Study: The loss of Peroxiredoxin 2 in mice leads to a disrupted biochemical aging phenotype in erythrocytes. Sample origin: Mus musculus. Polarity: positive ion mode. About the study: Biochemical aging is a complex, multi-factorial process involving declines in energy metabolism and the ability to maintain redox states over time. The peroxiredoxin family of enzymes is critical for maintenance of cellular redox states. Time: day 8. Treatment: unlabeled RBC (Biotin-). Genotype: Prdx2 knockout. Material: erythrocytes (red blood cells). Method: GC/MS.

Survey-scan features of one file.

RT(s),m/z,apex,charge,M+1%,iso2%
284,58.1,4.6e6,-,-,-
284,56.1,4.2e6,-,-,-
284,72.1,3.9e6,-,-,-
284,70.1,2.5e6,-,-,-
284,127.1,1.7e6,1,12,-
284,69.0,1.4e6,-,-,-
284,84.2,1.3e6,-,-,-
284,71.2,1.1e6,-,-,-
284,130.1,9.8e5,-,-,-
284,170.1,9.4e5,1,11,4
284,76.1,8.9e5,-,-,-
284,255.2,8.7e5,1,10,3
284,197.2,8.4e5,-,-,-
284,59.1,7.5e5,-,-,-
284,55.1,6.1e5,-,-,-
284,143.1,4.0e5,-,-,-
285,85.0,6.8e6,-,-,-
285,57.1,2.8e6,-,-,-
285,120.1,1.4e6,1,14,6
285,196.9,6.4e5,-,-,-
285,113.1,4.5e5,-,-,-
285,54.1,4.4e5,-,-,-
285,83.5,4.2e5,-,-,-
285,63.0,3.7e5,-,-,-
286,116.1,6.5e6,1,12,3
286,147.1,1.8e6,-,-,-
286,115.1,5.2e5,-,-,-
286,148.1,4.0e5,-,-,-
286,190.1,3.4e5,-,-,-
287,170.1,3.6e5,1,11,7
291,86.1,4.8e5,-,-,-
292,59.1,1.2e6,-,-,-
292,54.1,9.2e5,-,-,-
292,77.0,6.0e5,-,-,-
292,67.0,3.6e6,1,8,12
292,75.0,3.5e6,-,-,-
292,55.1,3.3e6,-,-,-
292,82.1,2.8e6,-,-,-
292,81.1,2.4e6,-,-,-
292,83.1,1.3e6,1,6,4
292,89.1,8.7e5,-,-,-
292,74.2,8.6e5,-,-,-
292,91.1,7.7e5,1,11,8
292,61.1,7.6e5,1,10,10
292,70.0,7.6e5,-,-,-
292,57.1,5.9e5,-,-,-
292,76.1,4.7e5,-,-,-
292,56.1,4.0e5,-,-,-
292,107.1,3.8e5,1,8,-
292,188.1,3.5e5,1,21,18
294,143.1,2.1e6,-,-,-
294,72.2,7.1e5,-,-,-
294,70.1,5.0e5,-,-,-
294,144.2,4.1e5,-,-,-
296,102.1,6.0e6,1,14,4
296,147.1,2.9e6,1,14,8
296,72.1,5.5e5,-,-,-
296,66.0,5.1e5,-,-,-
296,146.4,4.7e5,-,-,-
296,204.1,4.4e5,1,20,30
296,176.1,3.6e5,-,-,-
296,73.0,6.0e6,1,8,-
296,101.1,5.9e5,-,-,-
296,59.1,3.5e5,-,-,-
301,130.2,5.1e5,-,-,-
301,188.1,4.2e5,1,17,-
302,73.1,2.3e6,1,9,-
302,72.2,4.2e5,-,-,-
302,174.1,3.4e5,-,-,-
307,86.2,1.0e6,1,7,-
307,72.1,3.4e5,-,-,-
308,191.2,5.4e5,1,19,-
314,73.0,2.2e6,1,10,-
319,147.1,1.1e6,-,-,-
319,72.2,3.5e5,-,-,-
320,91.1,3.2e6,-,-,-
320,92.1,2.3e6,1,9,-
320,148.1,1.3e6,1,13,3
320,65.1,5.0e5,-,-,-
320,105.1,3.6e5,-,-,-
320,78.1,3.3e5,-,-,-
323,188.1,4.3e5,1,18,-
323,144.1,3.9e5,-,-,-
324,241.1,3.4e5,1,20,15
326,72.0,3.9e5,-,-,-
326,73.0,5.7e6,1,8,11
326,221.1,2.2e6,1,24,11
326,225.1,7.1e5,1,24,11
326,248.2,6.1e5,-,-,-
326,336.2,5.5e5,1,26,18
326,151.0,3.4e5,-,-,-
327,126.1,5.3e5,1,15,22
327,71.1,3.4e5,-,-,-
328,56.1,3.6e5,-,-,-
328,58.1,3.9e5,-,-,-
334,207.1,9.2e5,-,-,-
334,222.2,8.5e5,-,-,-
334,205.1,4.5e5,-,-,-
334,73.0,6.2e6,1,8,-
334,221.1,2.9e6,-,-,-
334,225.1,1.8e6,-,-,-
334,147.1,1.3e6,-,-,-
334,248.1,9.2e5,1,27,16
334,72.0,6.2e5,-,-,-
334,223.2,5.2e5,-,-,-
334,226.1,5.2e5,-,-,-
334,77.1,4.7e5,1,12,-
334,100.1,3.5e5,-,-,-
338,221.2,4.2e5,1,24,20
338,243.1,4.0e5,-,-,-
339,73.0,1.2e7,1,7,8
339,147.1,5.9e6,1,18,8
339,174.1,1.5e6,1,18,11
339,151.1,1.5e6,1,18,10
339,192.1,1.5e6,1,15,6
339,72.0,1.4e6,-,-,-
339,103.1,1.3e6,1,11,9
339,77.0,1.1e6,1,9,5
339,131.1,4.8e5,-,-,-
339,133.2,4.5e5,1,16,12
339,266.2,4.5e5,-,-,-
339,100.1,4.1e5,-,-,-
339,177.1,3.8e5,-,-,-
339,146.1,4.0e5,-,-,-
339,281.1,6.6e5,-,-,-
348,211.1,5.7e5,1,12,10
349,174.2,6.7e5,1,12,4
352,72.6,4.0e5,-,-,-
361,146.3,4.5e5,-,-,-
361,171.2,3.4e5,-,-,-
361,147.1,2.2e6,1,16,7
361,189.2,9.5e5,-,-,-
362,192.2,3.4e5,1,17,11
368,100.1,1.0e6,1,10,-
369,170.2,5.1e5,1,12,15
372,282.1,8.6e5,-,-,-
372,281.2,4.8e5,-,-,-
372,299.1,2.0e8,1,26,13
372,314.1,2.5e7,1,23,12
372,283.1,1.2e7,1,24,15
372,297.8,1.1e7,-,-,-
372,225.1,5.2e6,1,20,-
372,296.5,4.8e6,-,-,-
372,91.1,4.1e6,-,-,-
372,295.6,3.9e6,-,-,-
372,313.1,2.9e6,-,-,-
372,92.1,2.9e6,1,10,2
372,294.6,1.6e6,-,-,-
372,227.1,1.6e6,1,13,9
372,269.1,1.5e6,1,29,17
372,190.1,1.4e6,-,-,-
372,206.1,1.4e6,-,-,-
372,210.0,1.3e6,-,-,-
372,105.0,1.1e6,-,-,-
372,293.3,1.0e6,-,-,-
372,162.2,9.5e5,-,-,-
372,165.0,8.8e5,-,-,-
372,146.1,8.3e5,-,-,-
372,311.4,8.2e5,-,-,-
372,183.0,7.8e5,1,19,12
372,292.4,7.7e5,-,-,-
372,253.1,7.0e5,1,21,-
372,167.0,7.0e5,1,14,11
372,145.1,5.6e5,-,-,-
372,116.1,5.6e5,-,-,-
372,163.1,5.5e5,-,-,-
372,118.1,5.5e5,-,-,-
372,123.0,5.4e5,1,13,-
372,180.1,5.1e5,-,-,-
372,55.1,4.9e5,-,-,-
372,222.2,4.8e5,-,-,-
372,65.0,4.8e5,-,-,-
372,223.0,4.7e5,-,-,-
372,291.4,4.4e5,-,-,-
372,204.2,4.4e5,-,-,-
372,255.1,4.1e5,-,-,-
372,78.1,3.9e5,-,-,-
372,87.1,3.9e5,-,-,-
372,90.0,3.6e5,-,-,-
372,73.0,9.7e7,1,8,6
372,133.0,1.7e7,1,16,28
372,297.4,1.4e7,-,-,-
372,211.0,1.4e7,1,14,8
372,207.1,1.1e7,1,24,23
372,147.1,9.2e6,1,17,11
372,193.0,8.5e6,1,21,21
372,191.1,8.3e6,-,-,-
372,131.1,3.5e6,-,-,-
372,59.1,3.2e6,-,-,-
372,205.1,3.1e6,-,-,-
372,115.0,3.1e6,-,-,-
372,189.1,2.8e6,-,-,-
372,119.0,2.8e6,-,-,-
372,181.0,2.6e6,1,19,-
372,192.1,2.2e6,-,-,-
372,77.0,2.2e6,-,-,-
372,137.0,2.2e6,1,9,8
372,294.7,2.1e6,-,-,-
372,132.1,1.9e6,-,-,-
372,117.0,1.8e6,-,-,-
